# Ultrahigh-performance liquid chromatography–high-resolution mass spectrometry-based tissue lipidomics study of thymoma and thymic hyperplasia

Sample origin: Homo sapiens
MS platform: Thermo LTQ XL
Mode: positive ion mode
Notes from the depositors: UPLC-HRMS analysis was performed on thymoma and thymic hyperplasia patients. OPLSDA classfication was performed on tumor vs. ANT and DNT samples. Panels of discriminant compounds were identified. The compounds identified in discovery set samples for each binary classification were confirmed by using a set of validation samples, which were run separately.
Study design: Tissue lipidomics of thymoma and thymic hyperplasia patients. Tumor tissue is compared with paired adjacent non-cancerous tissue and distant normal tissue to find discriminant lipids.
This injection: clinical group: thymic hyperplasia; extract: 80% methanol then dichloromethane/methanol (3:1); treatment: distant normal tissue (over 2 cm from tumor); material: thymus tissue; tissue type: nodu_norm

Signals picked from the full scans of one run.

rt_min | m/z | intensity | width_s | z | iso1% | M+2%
1.40 | 876.659 | 3.6e3 | 6 | - | - | -
1.41 | 546.435 | 4.4e4 | 6 | 1 | 18 | 3
1.41 | 196.763 | 6.0e3 | 12 | - | - | -
1.41 | 857.595 | 4.2e3 | 7 | 2 | 107 | -
1.41 | 879.607 | 3.7e3 | 6 | 2 | 97 | -
1.41 | 577.741 | 3.3e3 | 8 | 3 | 99 | -
1.41 | 320.315 | 3.2e3 | 7 | - | - | -
1.41 | 180.101 | 2.9e3 | 13 | - | - | -
1.41 | 427.318 | 2.7e3 | 9 | - | - | -
1.43 | 104.070 | 2.2e4 | 64 | - | - | -
1.43 | 428.327 | 7.5e3 | 8 | 1 | 33 | -
1.43 | 835.583 | 5.3e3 | 7 | 2 | 67 | -
1.43 | 832.631 | 3.5e3 | 5 | 1 | 47 | -
1.45 | 429.403 | 2.1e4 | 25 | - | - | -
1.45 | 813.570 | 6.5e3 | 7 | 2 | 84 | -
1.45 | 563.066 | 3.9e3 | 7 | 3 | 104 | -
1.45 | 425.303 | 2.4e3 | 6 | - | - | -
1.47 | 196.765 | 4.4e3 | 4 | - | - | -
1.49 | 115.122 | 6.5e4 | 13 | - | - | -
1.49 | 628.192 | 2.0e4 | 7 | 1 | 38 | 21
1.49 | 656.223 | 9.9e3 | 6 | 1 | 39 | 21
1.49 | 548.391 | 4.6e3 | 7 | - | - | -
1.49 | 678.467 | 4.2e3 | 10 | 1 | 44 | -
1.49 | 788.605 | 4.1e3 | 8 | - | - | -
1.49 | 549.060 | 3.1e3 | 6 | - | - | -
1.49 | 533.716 | 2.9e3 | 9 | 3 | 100 | -
1.49 | 510.389 | 2.2e3 | 10 | - | - | -
1.51 | 791.557 | 6.6e3 | 8 | 2 | 99 | -
1.51 | 744.580 | 4.0e3 | 7 | 1 | 44 | -
1.53 | 145.169 | 6.3e4 | 44 | - | - | -
1.53 | 167.012 | 5.6e4 | 61 | 1 | 3 | -
1.53 | 426.465 | 1.7e4 | 6 | 1 | 19 | -
1.53 | 769.544 | 8.5e3 | 7 | 2 | 103 | -
1.55 | 121.122 | 5.3e4 | 14 | - | - | -
1.55 | 116.143 | 2.9e4 | 12 | - | - | -
1.55 | 384.934 | 7.0e3 | 23 | - | - | -
1.55 | 466.327 | 4.0e3 | 8 | - | - | -
1.55 | 410.470 | 3.3e3 | 7 | - | - | -
1.57 | 111.091 | 5.4e4 | 9 | - | - | -
1.57 | 130.158 | 2.4e4 | 41 | 1 | 5 | -
1.57 | 125.986 | 1.7e4 | 73 | - | - | -
1.57 | 747.530 | 1.1e4 | 8 | 2 | 69 | -
1.57 | 836.598 | 4.3e3 | 10 | 1 | 54 | -
1.57 | 700.554 | 3.8e3 | 7 | - | - | -
1.57 | 519.039 | 2.5e3 | 8 | - | - | -
1.59 | 725.518 | 1.5e4 | 8 | 2 | 84 | -
1.59 | 524.428 | 6.5e3 | 6 | 1 | 26 | -
1.59 | 158.117 | 3.7e3 | 39 | - | - | -
1.59 | 409.329 | 2.6e3 | 7 | - | - | -
1.60 | 656.528 | 4.2e3 | 8 | - | - | -
1.60 | 144.138 | 3.4e3 | 21 | - | - | -
1.60 | 173.201 | 2.8e3 | 9 | - | - | -
1.62 | 115.122 | 6.7e4 | 15 | - | - | -
1.62 | 117.138 | 3.4e4 | 91 | - | - | -
1.62 | 324.216 | 2.5e4 | 21 | 1 | 11 | -
1.62 | 703.504 | 1.3e4 | 8 | 2 | 95 | -
1.62 | 240.180 | 5.7e3 | 22 | - | - | -
1.62 | 378.999 | 3.4e3 | 25 | - | - | -
1.64 | 568.538 | 4.8e3 | 11 | 1 | 40 | -
1.64 | 259.965 | 4.2e3 | 35 | - | - | -
1.66 | 681.491 | 1.7e4 | 8 | 2 | 82 | -
1.66 | 196.758 | 4.3e3 | 5 | - | - | -
1.66 | 356.939 | 3.8e3 | 17 | - | - | -
1.66 | 806.551 | 3.8e3 | 15 | 1 | 49 | -
1.68 | 143.154 | 1.5e4 | 24 | - | - | -
1.68 | 612.501 | 3.9e3 | 7 | 1 | 42 | -
1.68 | 491.454 | 3.5e3 | 18 | 1 | 33 | -
1.68 | 171.991 | 3.3e3 | 63 | - | - | -
1.68 | 231.970 | 3.0e3 | 24 | - | - | -
1.70 | 659.479 | 1.9e4 | 7 | 2 | 60 | -
1.70 | 150.112 | 5.4e3 | 13 | - | - | -
1.70 | 196.154 | 4.6e3 | 23 | - | - | -
1.70 | 409.016 | 2.2e3 | 24 | - | - | -
1.72 | 195.122 | 1.4e4 | 59 | - | - | -
1.72 | 459.414 | 3.4e3 | 6 | - | - | -
1.72 | 556.454 | 2.6e3 | 9 | - | - | -
1.74 | 486.392 | 5.1e4 | 6 | 1 | 20 | -
1.74 | 478.408 | 4.2e3 | 5 | - | - | -
1.74 | 568.475 | 3.4e3 | 7 | - | - | -
1.76 | 637.466 | 1.7e4 | 8 | 2 | 83 | -
1.76 | 470.361 | 1.3e4 | 7 | 1 | 25 | -
1.76 | 221.060 | 5.2e3 | 21 | - | - | -
1.76 | 500.465 | 3.1e3 | 11 | - | - | -
1.78 | 615.452 | 1.5e4 | 8 | 2 | 63 | -
1.78 | 441.335 | 1.1e4 | 6 | 1 | 19 | 16
1.78 | 423.324 | 8.5e3 | 7 | - | - | -
1.78 | 442.342 | 7.2e3 | 7 | 1 | 24 | -
1.78 | 450.377 | 6.1e3 | 7 | - | - | -
1.78 | 565.564 | 4.7e3 | 7 | 1 | 40 | -
1.78 | 425.302 | 4.6e3 | 7 | - | - | -
1.78 | 461.188 | 4.4e3 | 7 | - | - | -
1.78 | 458.360 | 2.9e3 | 7 | - | - | -
1.80 | 447.324 | 9.0e3 | 7 | 1 | 23 | -
1.80 | 540.423 | 7.9e3 | 11 | 1 | 30 | -
1.80 | 329.352 | 6.6e3 | 12 | - | - | -
1.80 | 790.556 | 5.5e3 | 13 | - | - | -
1.80 | 401.340 | 4.4e3 | 6 | 1 | 30 | -
1.80 | 387.267 | 4.0e3 | 7 | - | - | -
1.82 | 301.321 | 1.2e4 | 6 | 1 | 15 | -
1.82 | 460.319 | 5.3e3 | 8 | 1 | 21 | -
1.82 | 488.392 | 4.4e3 | 11 | - | - | -
1.82 | 368.246 | 3.3e3 | 5 | - | - | -
1.82 | 508.433 | 3.1e3 | 13 | - | - | -
1.82 | 510.353 | 3.0e3 | 6 | - | - | -
1.82 | 534.241 | 2.9e3 | 6 | - | - | -
1.82 | 512.392 | 2.9e3 | 9 | 1 | 42 | -
1.84 | 536.368 | 5.0e3 | 9 | 1 | 30 | -
1.84 | 524.449 | 3.7e3 | 7 | - | - | -
1.84 | 486.334 | 3.5e3 | 8 | - | - | -
1.84 | 394.261 | 3.2e3 | 7 | - | - | -
1.86 | 327.336 | 2.5e4 | 7 | 1 | 12 | -
1.86 | 122.096 | 7.9e3 | 66 | - | - | -
1.86 | 413.282 | 3.8e3 | 9 | - | - | -
1.86 | 591.579 | 2.2e3 | 11 | - | - | -
1.88 | 115.122 | 5.9e4 | 9 | - | - | -
1.88 | 112.075 | 6.6e3 | 194 | - | - | -
1.88 | 473.339 | 6.3e3 | 7 | - | - | -
1.88 | 487.204 | 4.4e3 | 7 | - | - | -
1.88 | 161.070 | 3.0e3 | 12 | - | - | -
1.90 | 111.091 | 5.5e4 | 14 | - | - | -
1.90 | 355.367 | 1.9e4 | 12 | 1 | 20 | -
1.90 | 571.426 | 1.1e4 | 9 | 2 | 51 | -
1.90 | 556.168 | 3.5e3 | 7 | - | - | -
1.92 | 123.055 | 3.8e4 | 115 | - | - | -
1.92 | 522.201 | 5.0e3 | 8 | 1 | 27 | -
1.92 | 114.110 | 4.5e3 | 11 | - | - | -
1.92 | 146.117 | 3.5e3 | 6 | - | - | -
1.92 | 480.422 | 3.2e3 | 6 | - | - | -
1.92 | 1124.818 | 2.4e3 | 11 | 1 | 83 | -
1.94 | 464.371 | 3.1e3 | 12 | - | - | -
1.96 | 324.216 | 1.6e4 | 7 | - | - | -
1.96 | 549.413 | 1.3e4 | 7 | 2 | 41 | -
1.96 | 459.413 | 4.7e3 | 7 | - | - | -
1.96 | 144.065 | 2.7e3 | 101 | - | - | -
1.96 | 1080.793 | 2.3e3 | 8 | 1 | 75 | -
1.98 | 484.397 | 8.4e3 | 7 | 1 | 25 | -
1.98 | 367.335 | 2.1e3 | 8 | - | - | -
2.00 | 527.400 | 7.0e3 | 11 | 2 | 60 | -
2.00 | 456.366 | 4.5e3 | 7 | - | - | -
2.00 | 336.325 | 4.0e3 | 7 | - | - | -
2.00 | 697.235 | 2.2e3 | 16 | - | - | -
2.02 | 416.371 | 5.1e3 | 9 | - | - | -
2.02 | 1036.767 | 4.1e3 | 9 | 1 | 68 | -
2.02 | 788.540 | 3.6e3 | 15 | 1 | 46 | -
2.02 | 371.314 | 3.4e3 | 8 | - | - | -
2.02 | 436.397 | 2.5e3 | 7 | - | - | -
2.04 | 443.266 | 1.5e4 | 10 | - | - | -
2.04 | 801.572 | 7.5e3 | 7 | 1 | 43 | -
2.04 | 388.340 | 4.0e3 | 7 | - | - | -
2.04 | 903.553 | 3.3e3 | 8 | 1 | 47 | -
2.04 | 511.253 | 2.3e3 | 12 | - | - | -
2.06 | 489.335 | 5.1e4 | 10 | 1 | 14 | -
2.06 | 376.341 | 3.3e4 | 9 | 1 | 13 | -
2.06 | 769.669 | 2.8e4 | 10 | - | - | -
2.06 | 747.589 | 2.3e4 | 6 | 1 | 32 | 10
2.06 | 563.256 | 1.5e4 | 12 | 1 | 25 | -
2.06 | 763.561 | 1.3e4 | 7 | 1 | 39 | -
2.06 | 381.296 | 1.0e4 | 6 | - | - | -
2.06 | 475.282 | 8.3e3 | 10 | 1 | 20 | -
2.06 | 857.547 | 6.7e3 | 8 | 1 | 52 | -
2.06 | 746.592 | 5.6e3 | 7 | - | - | -
2.06 | 809.565 | 4.4e3 | 7 | 1 | 61 | -
2.06 | 739.603 | 3.7e3 | 6 | - | - | -
2.06 | 341.304 | 3.7e3 | 7 | - | - | -
2.06 | 502.313 | 3.6e3 | 15 | 1 | 35 | -
2.06 | 825.530 | 3.3e3 | 7 | 1 | 52 | -
2.06 | 1169.851 | 3.1e3 | 7 | 1 | 85 | -
2.06 | 1099.887 | 2.7e3 | 6 | - | - | -
2.06 | 814.555 | 2.5e3 | 9 | - | - | -
2.06 | 462.413 | 2.1e3 | 6 | - | - | -
2.07 | 172.133 | 9.1e3 | 63 | - | - | -
2.07 | 184.985 | 8.1e3 | 75 | - | - | -
2.07 | 788.675 | 5.7e3 | 13 | 1 | 48 | -
2.07 | 505.387 | 4.6e3 | 10 | 2 | 84 | -
2.07 | 359.314 | 4.4e3 | 8 | - | - | -
2.07 | 1009.538 | 2.6e3 | 8 | - | - | -
2.07 | 236.167 | 2.6e3 | 10 | - | - | -
2.07 | 760.644 | 2.6e3 | 9 | - | - | -
2.07 | 473.302 | 2.4e3 | 12 | - | - | -
2.07 | 476.373 | 2.4e3 | 12 | - | - | -
2.07 | 871.538 | 2.4e3 | 7 | - | - | -
2.09 | 992.742 | 4.8e3 | 8 | 1 | 47 | -
2.09 | 605.303 | 4.7e3 | 12 | - | - | -
2.09 | 430.368 | 3.4e3 | 13 | 1 | 34 | -
2.09 | 879.528 | 3.3e3 | 10 | 1 | 58 | -
2.09 | 444.269 | 2.8e3 | 9 | - | - | -
2.09 | 545.244 | 2.4e3 | 7 | - | - | -
2.09 | 654.329 | 2.2e3 | 15 | - | - | -
2.11 | 497.264 | 5.1e3 | 12 | 1 | 39 | -
2.11 | 585.238 | 2.7e3 | 15 | - | - | -
2.11 | 158.165 | 2.5e3 | 7 | - | - | -
2.13 | 540.423 | 9.7e3 | 8 | 1 | 31 | -
2.13 | 632.453 | 7.1e3 | 9 | 1 | 43 | -
2.13 | 948.715 | 5.4e3 | 9 | 1 | 48 | -
2.13 | 404.371 | 4.7e3 | 10 | - | - | -
2.13 | 512.391 | 3.8e3 | 7 | 1 | 32 | -
2.13 | 479.371 | 3.4e3 | 10 | 1 | 33 | -
2.15 | 483.374 | 4.4e3 | 8 | 2 | 44 | -
2.15 | 151.061 | 4.1e3 | 14 | - | - | -
2.17 | 111.091 | 6.0e4 | 8 | - | - | -
2.17 | 504.404 | 1.1e4 | 10 | 1 | 22 | -
2.17 | 524.428 | 5.8e3 | 8 | 1 | 36 | -
2.17 | 198.650 | 3.2e3 | 12 | - | - | -
2.17 | 506.417 | 2.2e3 | 13 | - | - | -
2.19 | 196.763 | 5.2e3 | 12 | - | - | -
2.19 | 161.070 | 2.4e3 | 57 | - | - | -
2.21 | 492.402 | 3.6e3 | 11 | - | - | -
2.23 | 904.688 | 6.2e3 | 9 | 1 | 39 | -
2.23 | 478.175 | 3.0e3 | 11 | - | - | -
2.25 | 794.606 | 2.3e3 | 10 | - | - | -
2.27 | 196.759 | 4.1e3 | 10 | - | - | -
2.27 | 198.655 | 3.5e3 | 18 | - | - | -
2.27 | 218.060 | 3.3e3 | 110 | - | - | -
2.29 | 860.663 | 5.8e3 | 10 | 1 | 37 | -
2.29 | 114.110 | 5.1e3 | 139 | - | - | -
2.29 | 259.965 | 3.2e3 | 37 | - | - | -
2.29 | 149.128 | 3.2e3 | 32 | - | - | -
2.31 | 195.122 | 1.7e4 | 292 | - | - | -
2.31 | 231.971 | 2.8e3 | 18 | - | - | -
2.33 | 431.176 | 4.2e3 | 7 | - | - | -
2.35 | 114.065 | 6.7e3 | 282 | - | - | -
2.35 | 491.454 | 3.8e3 | 11 | 1 | 31 | -
2.35 | 596.569 | 2.2e3 | 24 | 1 | 49 | -
2.37 | 538.142 | 4.7e3 | 14 | 1 | 35 | 22
2.39 | 816.637 | 5.9e3 | 10 | 1 | 56 | -
2.39 | 962.668 | 5.7e3 | 10 | 1 | 58 | 23
2.41 | 240.180 | 7.8e3 | 36 | - | - | -
2.41 | 109.075 | 6.9e3 | 143 | - | - | -
2.43 | 116.143 | 3.1e4 | 26 | - | - | -
2.43 | 504.357 | 2.9e3 | 8 | 1 | 39 | -
2.45 | 534.368 | 5.2e3 | 8 | 1 | 34 | -
2.45 | 508.433 | 3.0e3 | 20 | - | - | -
2.47 | 772.611 | 5.8e3 | 10 | 1 | 55 | -
2.51 | 111.091 | 6.6e4 | 6 | - | - | -
2.51 | 167.012 | 3.8e4 | 74 | - | - | -
2.51 | 702.210 | 7.6e3 | 8 | 1 | 52 | 35
2.51 | 730.242 | 4.8e3 | 8 | 1 | 74 | 33
2.51 | 196.760 | 4.5e3 | 30 | - | - | -
2.51 | 209.096 | 2.7e3 | 36 | - | - | -
2.55 | 728.585 | 7.0e3 | 8 | 1 | 34 | -
2.55 | 194.117 | 5.2e3 | 118 | - | - | -
2.55 | 158.117 | 3.7e3 | 65 | - | - | -
2.55 | 143.081 | 3.2e3 | 10 | - | - | -
2.55 | 198.649 | 2.7e3 | 18 | - | - | -
2.57 | 114.091 | 1.3e4 | 351 | - | - | -
2.57 | 196.764 | 4.3e3 | 4 | - | - | -
2.59 | 144.981 | 4.1e3 | 93 | - | - | -
2.63 | 130.086 | 1.6e4 | 372 | - | - | -
2.63 | 123.091 | 5.2e3 | 144 | - | - | -
2.63 | 670.465 | 2.3e3 | 18 | - | - | -
2.65 | 100.111 | 2.1e4 | 92 | - | - | -
2.65 | 184.073 | 4.0e3 | 23 | - | - | -
2.67 | 151.096 | 8.3e3 | 84 | - | - | -
2.67 | 684.559 | 7.2e3 | 8 | 1 | 34 | -
2.67 | 668.564 | 2.5e3 | 10 | - | - | -
2.69 | 420.358 | 6.3e3 | 10 | 1 | 19 | -
2.69 | 102.125 | 4.4e3 | 14 | - | - | -
2.69 | 438.501 | 2.6e3 | 10 | 1 | 45 | -
2.69 | 506.418 | 2.3e3 | 17 | - | - | -
2.71 | 102.129 | 4.1e3 | 11 | - | - | -
2.73 | 212.149 | 7.4e3 | 206 | - | - | -
2.73 | 528.496 | 3.4e3 | 19 | 1 | 37 | -
2.75 | 283.299 | 5.5e3 | 10 | - | - | -
2.77 | 240.268 | 1.8e4 | 7 | 1 | 7 | -
2.77 | 241.252 | 5.8e3 | 11 | - | - | -
2.77 | 790.556 | 5.1e3 | 22 | - | - | -
2.77 | 445.365 | 4.1e3 | 14 | 1 | 40 | -
2.77 | 117.101 | 2.7e3 | 22 | - | - | -
2.79 | 516.424 | 5.2e4 | 10 | 1 | 17 | 2
2.79 | 640.533 | 6.7e3 | 10 | 1 | 34 | -
2.81 | 488.392 | 6.3e3 | 13 | 1 | 26 | -
2.81 | 159.149 | 5.6e3 | 98 | - | - | -
2.83 | 132.137 | 4.4e3 | 43 | - | - | -
2.83 | 198.646 | 2.8e3 | 33 | - | - | -
2.85 | 111.091 | 5.9e4 | 19 | - | - | -
2.85 | 184.180 | 1.7e4 | 205 | - | - | -
2.85 | 791.559 | 2.9e3 | 20 | - | - | -
2.87 | 145.169 | 5.9e4 | 25 | - | - | -
2.87 | 143.154 | 1.7e4 | 273 | - | - | -
2.87 | 774.561 | 1.1e4 | 11 | 1 | 31 | -
2.87 | 139.049 | 4.6e3 | 53 | - | - | -
2.91 | 596.506 | 5.9e3 | 11 | 1 | 48 | -
2.93 | 121.122 | 4.6e4 | 52 | - | - | -
2.93 | 137.045 | 9.2e3 | 140 | - | - | -
2.93 | 475.355 | 4.8e3 | 8 | - | - | -
2.93 | 489.219 | 3.6e3 | 11 | - | - | -
2.95 | 772.545 | 6.3e3 | 12 | 1 | 51 | -
2.95 | 144.138 | 3.6e3 | 96 | - | - | -
2.97 | 383.399 | 6.1e4 | 11 | 1 | 15 | -
2.97 | 312.325 | 4.6e3 | 8 | - | - | -
2.97 | 624.537 | 3.8e3 | 11 | 1 | 30 | -
2.97 | 514.365 | 3.1e3 | 11 | - | - | -
2.99 | 649.657 | 8.0e3 | 7 | 1 | 44 | -
2.99 | 355.367 | 7.7e3 | 8 | 1 | 21 | -
3.01 | 552.481 | 5.6e3 | 8 | 1 | 39 | -
3.01 | 800.576 | 3.0e3 | 14 | 1 | 46 | -
3.01 | 588.287 | 2.5e3 | 8 | - | - | -
3.03 | 907.255 | 2.6e3 | 31 | - | - | -
3.05 | 112.094 | 3.4e3 | 41 | - | - | -
3.05 | 427.355 | 3.1e3 | 7 | - | - | -
3.05 | 407.350 | 2.4e3 | 8 | - | - | -
3.05 | 798.562 | 2.2e3 | 16 | - | - | -
3.07 | 446.373 | 6.1e3 | 12 | - | - | -
3.07 | 490.423 | 2.7e3 | 14 | - | - | -
3.09 | 132.101 | 6.4e4 | 4 | - | - | -
3.09 | 210.196 | 3.8e3 | 66 | - | - | -
3.13 | 370.293 | 2.4e3 | 71 | - | - | -
3.15 | 111.091 | 6.2e4 | 12 | - | - | -
3.15 | 508.454 | 4.8e3 | 8 | 1 | 31 | -
3.17 | 508.433 | 3.8e3 | 13 | 1 | 44 | -
3.19 | 123.055 | 3.8e4 | 64 | 1 | 4 | -
3.19 | 774.561 | 7.0e3 | 14 | 1 | 46 | -
3.19 | 818.588 | 3.0e3 | 28 | 1 | 55 | -
3.21 | 168.122 | 9.5e3 | 321 | - | - | -
3.25 | 141.138 | 1.1e4 | 154 | - | - | -
3.25 | 157.133 | 1.1e4 | 143 | - | - | -
3.27 | 642.433 | 6.4e3 | 10 | 1 | 43 | -
3.27 | 111.055 | 3.7e3 | 82 | - | - | -
3.29 | 670.465 | 2.1e4 | 10 | 1 | 36 | 9
3.29 | 464.429 | 2.6e3 | 12 | - | - | -
3.31 | 196.767 | 3.9e3 | 7 | - | - | -
3.33 | 111.091 | 6.2e4 | 8 | - | - | -
3.33 | 580.512 | 5.4e3 | 11 | 1 | 30 | -
3.35 | 117.138 | 3.4e4 | 57 | - | - | -
3.35 | 816.572 | 2.8e3 | 12 | 1 | 53 | -
3.35 | 794.581 | 2.2e3 | 54 | - | - | -
3.37 | 468.475 | 2.5e3 | 12 | - | - | -
3.37 | 578.439 | 2.2e3 | 10 | - | - | -
3.39 | 145.169 | 6.0e4 | 12 | - | - | -
3.39 | 100.111 | 2.3e4 | 178 | - | - | -
3.39 | 196.763 | 4.5e3 | 16 | - | - | -
3.39 | 198.650 | 2.7e3 | 18 | - | - | -
3.41 | 536.501 | 1.2e4 | 11 | 1 | 31 | -
3.41 | 698.496 | 1.1e4 | 11 | 1 | 39 | -
3.41 | 445.365 | 2.8e3 | 7 | - | - | -
3.43 | 126.054 | 1.0e4 | 263 | - | - | -
3.43 | 772.545 | 4.9e3 | 18 | 1 | 47 | -
3.45 | 415.355 | 9.0e3 | 10 | 1 | 31 | -
3.47 | 516.424 | 3.9e4 | 11 | 1 | 21 | -
3.47 | 434.374 | 2.8e4 | 19 | 1 | 24 | -
3.47 | 488.392 | 5.9e3 | 10 | 1 | 29 | -
3.47 | 433.365 | 5.7e3 | 11 | - | - | -
3.49 | 125.070 | 6.7e3 | 55 | - | - | -
3.49 | 520.433 | 2.2e3 | 8 | - | - | -
3.51 | 115.122 | 6.7e4 | 10 | - | - | -
3.51 | 452.516 | 2.6e3 | 10 | 1 | 28 | -
3.53 | 145.169 | 6.3e4 | 10 | - | - | -
3.53 | 198.651 | 2.2e3 | 37 | - | - | -
3.61 | 131.117 | 4.2e3 | 65 | - | - | -
3.63 | 417.334 | 4.1e3 | 10 | 1 | 23 | -
3.63 | 490.917 | 2.3e3 | 36 | - | - | -
3.65 | 139.122 | 3.0e4 | 205 | 1 | 6 | -
3.65 | 462.392 | 2.0e4 | 8 | 1 | 19 | -
3.65 | 260.222 | 3.3e3 | 22 | - | - | -
3.65 | 562.400 | 2.3e3 | 8 | - | - | -
3.69 | 508.434 | 1.7e4 | 10 | 1 | 19 | -
3.69 | 612.161 | 6.9e3 | 13 | 1 | 33 | 27
3.69 | 640.191 | 2.6e3 | 13 | - | - | -
3.73 | 273.493 | 3.1e3 | 47 | - | - | -
3.75 | 185.164 | 8.2e3 | 227 | - | - | -
3.75 | 536.486 | 6.2e3 | 8 | 1 | 33 | -
3.79 | 552.193 | 3.9e3 | 10 | 1 | 35 | -
3.79 | 129.101 | 2.8e3 | 47 | - | - | -
3.81 | 104.070 | 2.4e4 | 307 | - | - | -
3.81 | 419.350 | 4.0e3 | 8 | - | - | -
3.83 | 556.527 | 1.5e4 | 10 | 1 | 28 | -
3.85 | 121.122 | 4.8e4 | 22 | - | - | -
3.85 | 150.112 | 6.7e3 | 55 | - | - | -
3.85 | 186.148 | 3.6e3 | 58 | - | - | -
3.87 | 111.091 | 6.1e4 | 12 | - | - | -
3.91 | 110.059 | 1.5e4 | 351 | - | - | -
3.93 | 145.169 | 6.4e4 | 12 | - | - | -
3.93 | 121.122 | 5.5e4 | 8 | - | - | -
3.93 | 116.106 | 2.1e4 | 346 | - | - | -
3.93 | 228.149 | 5.3e3 | 66 | - | - | -
3.93 | 196.760 | 4.3e3 | 12 | - | - | -
3.93 | 668.543 | 2.7e3 | 19 | - | - | -
3.93 | 117.101 | 2.4e3 | 12 | - | - | -
3.99 | 102.129 | 3.7e3 | 8 | - | - | -
3.99 | 158.117 | 3.6e3 | 66 | - | - | -
3.99 | 694.558 | 3.4e3 | 15 | 1 | 47 | -
3.99 | 696.574 | 3.0e3 | 18 | 1 | 46 | -
4.01 | 144.101 | 1.3e4 | 183 | - | - | -
4.03 | 330.336 | 2.8e4 | 254 | 1 | 16 | -
4.03 | 182.165 | 9.3e3 | 67 | - | - | -
4.03 | 198.653 | 2.7e3 | 35 | - | - | -
4.05 | 530.345 | 1.7e4 | 303 | - | - | -
4.05 | 156.149 | 5.2e3 | 72 | - | - | -
4.05 | 457.433 | 3.2e3 | 32 | - | - | -
4.07 | 726.527 | 8.3e3 | 7 | 1 | 37 | 12
4.07 | 678.564 | 7.0e3 | 7 | 1 | 45 | -
4.12 | 492.459 | 4.8e3 | 9 | - | - | -
4.12 | 650.532 | 2.3e3 | 31 | - | - | -
4.14 | 776.228 | 5.0e3 | 9 | 1 | 72 | 52
4.14 | 804.260 | 3.9e3 | 7 | 1 | 63 | -
4.14 | 236.112 | 2.2e3 | 89 | - | - | -
4.16 | 121.122 | 6.4e4 | 12 | - | - | -
4.16 | 774.559 | 2.7e3 | 22 | - | - | -
4.20 | 469.362 | 3.8e3 | 8 | 1 | 33 | -
4.20 | 915.737 | 2.8e3 | 8 | 1 | 58 | -
